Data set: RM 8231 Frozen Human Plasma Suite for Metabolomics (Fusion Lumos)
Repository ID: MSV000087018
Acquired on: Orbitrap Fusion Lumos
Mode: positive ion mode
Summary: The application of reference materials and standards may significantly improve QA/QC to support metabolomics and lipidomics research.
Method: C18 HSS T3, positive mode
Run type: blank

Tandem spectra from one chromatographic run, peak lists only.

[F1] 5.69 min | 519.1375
73.0464 (21), 91.0569 (24), 107.9665 (2), 149.0442 (22), 167.0547 (44), 221.0829 (3), 223.0625 (5), 225.0417 (7), 239.0938 (10), 281.0504 (10), 283.0292 (7), 299.0604 (100), 344.9748 (27), 359.0266 (8), 415.0349 (10)

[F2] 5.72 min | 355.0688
57.0696 (4), 58.9103 (3), 61.0103 (5), 72.0802 (26), 73.0462 (69), 74.0457 (16), 74.0498 (6), 90.0909 (4), 91.0567 (100), 92.0563 (15), 95.0849 (4), 268.9781 (6), 269.9776 (12), 285.0087 (25), 286.0090 (66), 295.7596 (3), 311.2922 (6)

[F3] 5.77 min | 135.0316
56.9644 (36), 70.9796 (4), 79.0536 (4), 84.9590 (100), 88.9897 (4), 93.0692 (2), 95.0484 (4), 102.9695 (12), 107.0001 (3), 120.9800 (2)

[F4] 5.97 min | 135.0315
56.9644 (38), 70.9796 (4), 79.0536 (4), 84.9590 (100), 88.9898 (4), 93.0691 (2), 95.0484 (4), 102.9695 (13), 107.0001 (4)

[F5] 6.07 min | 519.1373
73.0465 (20), 91.0569 (24), 149.0442 (22), 167.0547 (45), 223.0635 (4), 225.0420 (8), 239.0941 (10), 281.0508 (11), 283.0289 (10), 299.0605 (100), 344.9750 (26), 355.0681 (2), 359.0268 (11), 415.0343 (10)

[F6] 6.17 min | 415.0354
61.0101 (3), 73.0463 (69), 79.0204 (2), 91.0568 (95), 167.0547 (3), 295.1931 (3), 302.1403 (2), 313.2041 (8), 326.9661 (7), 331.2138 (4), 344.9751 (100), 345.0241 (3), 399.0033 (4), 415.0349 (20)

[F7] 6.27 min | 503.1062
73.0462 (41), 74.0458 (5), 88.9792 (4), 91.0567 (50), 107.9662 (11), 149.0440 (40), 150.0443 (14), 167.0546 (86), 168.0553 (31), 215.2199 (3), 239.0941 (15), 240.0954 (13), 281.0506 (11), 282.0511 (8), 283.0305 (8), 284.0305 (5), 299.0605 (82), 300.0613 (100), 344.9746 (19), 345.9753 (34), 359.0254 (8), 360.0282 (17), 361.7310 (4), 416.0362 (24)

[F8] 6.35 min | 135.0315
56.9644 (39), 70.9796 (5), 79.0536 (4), 84.9590 (100), 88.9898 (4), 93.0691 (2), 95.0484 (4), 102.9695 (13), 107.0001 (5), 120.9800 (2)

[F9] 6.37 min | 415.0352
61.0099 (3), 62.9890 (3), 73.0461 (67), 80.9471 (2), 91.0565 (89), 107.9657 (3), 302.1418 (3), 313.2037 (7), 326.9665 (6), 331.2146 (5), 344.9751 (100), 345.0241 (3), 415.0351 (20)

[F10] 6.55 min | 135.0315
56.9644 (40), 70.9796 (5), 79.0536 (4), 84.9590 (100), 88.9898 (4), 95.0484 (3), 102.9695 (13), 107.0001 (5), 120.9800 (2)

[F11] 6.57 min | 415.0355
61.0100 (3), 73.0461 (70), 80.9472 (2), 91.0565 (97), 93.0360 (2), 107.9654 (2), 295.1927 (3), 302.1428 (4), 313.2044 (11), 326.9654 (7), 331.2136 (6), 344.9751 (100), 345.0239 (3), 415.0352 (19)

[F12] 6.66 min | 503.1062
73.0462 (34), 91.0567 (44), 92.0560 (4), 107.9660 (13), 116.0819 (4), 149.0439 (39), 150.0443 (13), 167.0545 (83), 168.0553 (22), 239.0938 (17), 240.0961 (9), 281.0510 (10), 282.0517 (10), 284.0301 (6), 299.0606 (74), 300.0611 (100), 344.9753 (15), 345.9760 (35), 359.0276 (7), 360.0267 (15), 383.0232 (4), 416.0364 (17)

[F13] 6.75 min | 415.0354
61.0099 (2), 73.0461 (63), 91.0565 (91), 107.9660 (2), 167.0547 (2), 302.1425 (4), 313.2033 (11), 326.9645 (6), 331.2138 (5), 344.9255 (2), 344.9753 (100), 345.0243 (3), 399.0038 (2), 415.0351 (22)

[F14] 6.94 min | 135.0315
56.9644 (40), 70.9796 (6), 79.0536 (3), 84.9590 (100), 88.9898 (6), 95.0484 (4), 102.9695 (13), 107.0001 (5), 120.9800 (2)

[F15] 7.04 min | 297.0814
55.0540 (3), 56.9645 (4), 57.0696 (5), 58.9734 (3), 67.0537 (3), 69.0691 (4), 71.0848 (4), 73.0461 (8), 81.0691 (6), 83.0649 (3), 84.9589 (11), 91.0570 (8), 93.0692 (5), 95.0851 (3), 97.1007 (4), 109.1006 (4), 121.0998 (3), 155.0843 (3), 225.0408 (4), 265.0197 (4), 266.9979 (19), 267.0291 (3), 269.0122 (3), 283.0295 (100), 285.0451 (32)

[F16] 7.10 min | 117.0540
56.9643 (100), 84.9590 (100), 91.0535 (3), 102.9695 (11), 115.0533 (4)

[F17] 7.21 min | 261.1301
56.9644 (12), 74.0104 (5), 79.0537 (7), 81.0695 (5), 84.9590 (18), 93.0693 (8), 95.0849 (7), 107.0853 (9), 118.8676 (5), 149.0223 (17), 229.0009 (10), 261.1297 (100)

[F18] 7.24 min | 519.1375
73.0461 (20), 91.0566 (21), 149.0437 (21), 167.0544 (41), 221.0824 (2), 223.0625 (4), 225.0416 (6), 239.0939 (10), 281.0505 (10), 283.0293 (7), 299.0605 (100), 344.9752 (21), 359.0274 (11), 415.0356 (12)

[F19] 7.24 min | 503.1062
73.0462 (39), 91.0566 (40), 107.9665 (8), 149.0441 (35), 150.0448 (12), 167.0544 (88), 168.0545 (31), 184.2047 (5), 239.0941 (11), 240.0959 (15), 281.0488 (10), 282.0508 (11), 299.0606 (82), 300.0609 (100), 344.9750 (21), 345.9753 (29), 359.0247 (8), 360.0275 (15), 416.0365 (19)

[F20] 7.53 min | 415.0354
61.0098 (2), 73.0461 (64), 91.0565 (93), 105.0722 (2), 167.0551 (2), 313.2033 (8), 326.9649 (6), 331.2152 (5), 344.9247 (2), 344.9751 (100), 345.0242 (3), 399.0008 (3), 415.0353 (23)

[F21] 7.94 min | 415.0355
61.0100 (3), 73.0461 (73), 79.0203 (3), 91.0565 (95), 107.9657 (3), 167.0547 (2), 295.1916 (3), 302.1438 (2), 313.2033 (10), 326.9663 (9), 331.2134 (6), 344.9752 (100), 345.0237 (3), 415.0354 (23)

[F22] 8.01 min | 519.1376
73.0464 (22), 91.0568 (20), 149.0443 (21), 167.0547 (44), 221.0837 (2), 223.0629 (5), 225.0421 (8), 239.0941 (10), 281.0509 (11), 283.0293 (8), 299.0606 (100), 326.9651 (3), 344.9753 (25), 359.0273 (11), 415.0356 (10)

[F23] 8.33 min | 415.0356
61.0100 (3), 73.0461 (62), 80.9470 (2), 91.0565 (84), 105.0721 (3), 107.9663 (2), 295.1929 (3), 302.1440 (5), 303.1444 (2), 313.2035 (11), 326.9656 (7), 331.2150 (5), 344.9752 (100), 345.0240 (3), 415.0356 (20)

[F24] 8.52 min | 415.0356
61.0099 (3), 73.0460 (63), 75.0254 (2), 91.0565 (90), 107.9660 (3), 303.1457 (2), 313.2031 (7), 326.9664 (8), 331.2138 (3), 344.9750 (100), 345.0239 (3), 345.0458 (2), 415.0349 (22)

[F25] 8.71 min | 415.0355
73.0461 (72), 75.0255 (3), 91.0565 (99), 105.0723 (2), 107.9661 (3), 295.1928 (2), 302.1429 (3), 313.2030 (10), 326.9662 (8), 331.2151 (5), 344.9261 (2), 344.9750 (100), 345.0243 (3), 399.0057 (2), 415.0353 (22)

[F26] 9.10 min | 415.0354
61.0100 (3), 73.0460 (67), 79.0202 (2), 91.0565 (92), 105.0717 (2), 107.9661 (3), 167.0540 (2), 295.1925 (2), 302.1409 (3), 313.2033 (10), 326.9664 (8), 331.2145 (5), 344.9749 (100), 345.0239 (4), 415.0350 (22)

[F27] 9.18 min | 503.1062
73.0464 (24), 91.0569 (27), 107.9665 (4), 149.0443 (30), 167.0548 (66), 221.0839 (4), 239.0939 (15), 264.2674 (3), 281.0511 (11), 283.0295 (7), 299.0608 (100), 344.9755 (33), 359.0273 (13), 415.0357 (17)

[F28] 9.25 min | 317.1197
55.0540 (5), 56.9644 (7), 84.9590 (13), 105.0694 (6), 317.1193 (100)

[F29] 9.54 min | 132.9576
56.9418 (12), 58.9974 (2), 68.9816 (48), 72.9366 (7), 77.0078 (2), 79.0536 (3), 86.9920 (79), 90.9470 (3), 91.0233 (5), 91.0535 (5), 95.0484 (4), 101.0077 (4), 104.9071 (9), 104.9626 (2), 105.0025 (100), 105.0327 (3), 105.0691 (11), 119.0181 (19), 123.0131 (15)

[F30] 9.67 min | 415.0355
61.0100 (4), 73.0461 (68), 75.0257 (4), 80.9469 (2), 91.0565 (90), 107.9662 (4), 167.0559 (2), 302.1419 (3), 313.2033 (11), 326.9664 (8), 331.2136 (5), 344.9752 (100), 345.0242 (3), 399.0036 (3), 415.0348 (24)

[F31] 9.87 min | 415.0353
61.0101 (3), 73.0460 (67), 91.0565 (100), 105.0719 (2), 107.9660 (5), 313.2036 (10), 326.9659 (7), 331.2144 (4), 344.9261 (2), 344.9750 (95), 345.0240 (3), 399.0023 (2), 415.0356 (25)

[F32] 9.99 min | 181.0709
56.9644 (9), 65.0381 (6), 79.0536 (2), 84.9591 (100), 93.0330 (2), 95.0485 (4), 102.9696 (12), 111.0434 (2), 121.0278 (13), 121.0389 (4), 124.0499 (2), 133.0278 (6), 135.0434 (7), 149.0227 (64), 163.0384 (33), 167.0550 (3), 181.0708 (5)

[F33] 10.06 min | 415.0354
61.0099 (2), 73.0461 (68), 75.0254 (3), 79.0202 (2), 91.0565 (91), 107.9657 (3), 167.0556 (2), 302.1412 (3), 313.2033 (10), 326.9654 (7), 331.2159 (4), 344.9752 (100), 345.0251 (3), 399.0074 (3), 415.0355 (23)

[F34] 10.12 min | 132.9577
56.9418 (11), 58.9974 (3), 68.9816 (47), 70.9972 (2), 72.9365 (6), 77.0078 (3), 79.0536 (2), 86.9920 (75), 90.9470 (3), 91.0233 (5), 91.0536 (4), 95.0484 (4), 101.0077 (4), 104.9071 (8), 104.9626 (2), 105.0025 (100), 105.0328 (2), 105.0691 (9), 119.0181 (18), 123.0131 (16)

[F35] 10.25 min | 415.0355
61.0099 (3), 73.0461 (65), 79.0205 (2), 80.9472 (3), 91.0565 (84), 105.0721 (2), 107.9661 (4), 302.1436 (4), 313.2039 (12), 326.9658 (7), 331.2142 (6), 344.9751 (100), 345.0244 (3), 415.0349 (22)

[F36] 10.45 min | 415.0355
61.0096 (3), 62.9892 (3), 73.0460 (61), 80.9472 (4), 91.0565 (89), 105.0720 (2), 107.9656 (7), 295.1960 (3), 302.1432 (3), 313.2029 (13), 326.9664 (6), 331.2148 (4), 344.9749 (100), 345.0234 (4), 362.9880 (3), 415.0350 (24)

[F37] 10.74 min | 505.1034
73.0462 (51), 91.0567 (54), 107.9661 (19), 125.0453 (6), 149.0438 (38), 150.0447 (13), 151.0414 (11), 164.9200 (6), 167.0546 (96), 168.0553 (14), 169.0518 (29), 220.7420 (6), 239.0934 (13), 240.0963 (6), 241.0916 (9), 281.0513 (7), 283.0495 (9), 299.0607 (76), 300.0608 (34), 301.0587 (100), 305.2733 (6), 344.9743 (12), 345.9752 (12), 346.9732 (43), 361.0275 (22), 415.0371 (8), 417.0328 (22), 418.9897 (9)

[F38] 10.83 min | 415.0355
73.0461 (67), 79.0207 (2), 80.9471 (3), 91.0565 (93), 107.9661 (4), 302.1432 (3), 313.2029 (11), 326.9660 (8), 331.2151 (7), 344.9751 (100), 345.0236 (3), 415.0344 (23)

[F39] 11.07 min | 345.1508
84.9591 (100), 123.0407 (79), 137.0563 (38), 144.8869 (18), 197.0781 (58), 284.9195 (59), 290.3076 (20), 302.9278 (34), 320.8532 (18), 326.9623 (23)

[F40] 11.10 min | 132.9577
56.9418 (10), 58.9974 (3), 68.9816 (48), 72.9365 (5), 77.0077 (2), 86.9920 (76), 90.9470 (3), 91.0233 (5), 91.0535 (4), 95.0485 (3), 101.0076 (4), 104.9070 (7), 104.9626 (2), 105.0025 (100), 105.0327 (3), 105.0691 (9), 119.0181 (17), 123.0130 (17)

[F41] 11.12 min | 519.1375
73.0461 (20), 91.0565 (22), 107.9660 (4), 149.0438 (24), 167.0544 (41), 181.0703 (3), 223.0625 (4), 225.0422 (7), 239.0937 (10), 281.0506 (10), 283.0293 (9), 299.0605 (100), 344.9754 (24), 359.0280 (8), 415.0348 (8)

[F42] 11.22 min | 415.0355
61.0098 (2), 73.0461 (63), 75.0254 (3), 80.9471 (4), 91.0565 (95), 105.0718 (3), 107.9658 (4), 167.0541 (3), 295.1956 (3), 303.1458 (3), 313.2035 (10), 326.9658 (7), 331.2151 (4), 344.9750 (100), 345.0240 (3), 399.0025 (2), 415.0348 (21)

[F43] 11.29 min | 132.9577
56.9418 (6), 58.9974 (3), 68.9816 (28), 72.9366 (7), 77.0078 (3), 86.9921 (51), 90.9470 (3), 91.0233 (4), 91.0536 (4), 95.0485 (4), 101.0077 (4), 104.9071 (7), 105.0026 (100), 105.0691 (8), 109.0339 (3), 119.0182 (21), 123.0131 (27)

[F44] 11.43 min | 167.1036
56.9644 (21), 58.9422 (5), 70.9797 (12), 76.9526 (3), 79.0535 (3), 84.9590 (100), 88.9899 (7), 102.9695 (12), 104.9473 (5), 106.9629 (4), 107.0002 (4), 120.9797 (2), 121.0156 (3), 124.0497 (12), 142.0603 (2), 149.0224 (5), 167.1036 (6)

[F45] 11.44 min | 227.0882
56.9644 (33), 57.0695 (3), 67.0537 (4), 84.9590 (100), 102.9695 (9), 109.1004 (15), 112.9902 (4), 115.0059 (12), 127.0058 (3), 129.0214 (5), 131.0007 (5), 133.0164 (7), 145.0165 (4), 147.0318 (6), 149.0111 (3), 155.0010 (3), 173.0114 (7), 173.0476 (8), 183.0685 (10), 201.0789 (21), 211.0635 (2), 219.0895 (13)

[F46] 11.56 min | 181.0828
56.9644 (9), 65.0381 (5), 84.9591 (100), 95.0485 (4), 102.9696 (12), 120.9802 (2), 121.0278 (11), 121.0389 (3), 133.0278 (5), 135.0434 (5), 149.0227 (52), 163.0384 (26)

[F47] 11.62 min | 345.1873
112.8440 (36), 125.1375 (41), 137.9715 (37), 288.9639 (44), 300.7036 (41), 304.1433 (100)

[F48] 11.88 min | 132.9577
56.9418 (9), 58.9974 (2), 68.9816 (28), 72.9365 (8), 77.0078 (3), 79.0536 (2), 86.9921 (49), 90.9470 (4), 91.0234 (5), 91.0536 (4), 95.0484 (4), 101.0078 (4), 104.9071 (6), 104.9626 (2), 105.0026 (100), 105.0327 (2), 105.0691 (9), 109.0338 (3), 119.0182 (24), 123.0131 (27)

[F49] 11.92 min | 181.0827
56.9644 (9), 65.0381 (6), 84.9591 (100), 93.0329 (2), 95.0485 (5), 102.9696 (12), 111.0433 (2), 120.9802 (2), 121.0277 (12), 121.0388 (3), 124.0498 (2), 133.0278 (6), 135.0434 (6), 149.0227 (62), 163.0383 (32)

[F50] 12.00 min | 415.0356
61.0099 (3), 73.0461 (61), 80.9470 (5), 91.0565 (89), 107.9658 (7), 123.0409 (2), 303.1445 (3), 313.2037 (6), 326.9673 (6), 331.2144 (3), 344.9752 (100), 345.0243 (4), 415.0355 (25)

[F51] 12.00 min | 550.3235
62.9120 (6), 77.0048 (32), 95.0151 (33), 95.0850 (7), 107.9662 (9), 145.0670 (24), 147.0461 (100), 174.1829 (6), 185.0066 (5), 189.0931 (10), 191.0727 (18), 342.9854 (6), 381.7205 (7), 397.2293 (6), 419.2786 (6)
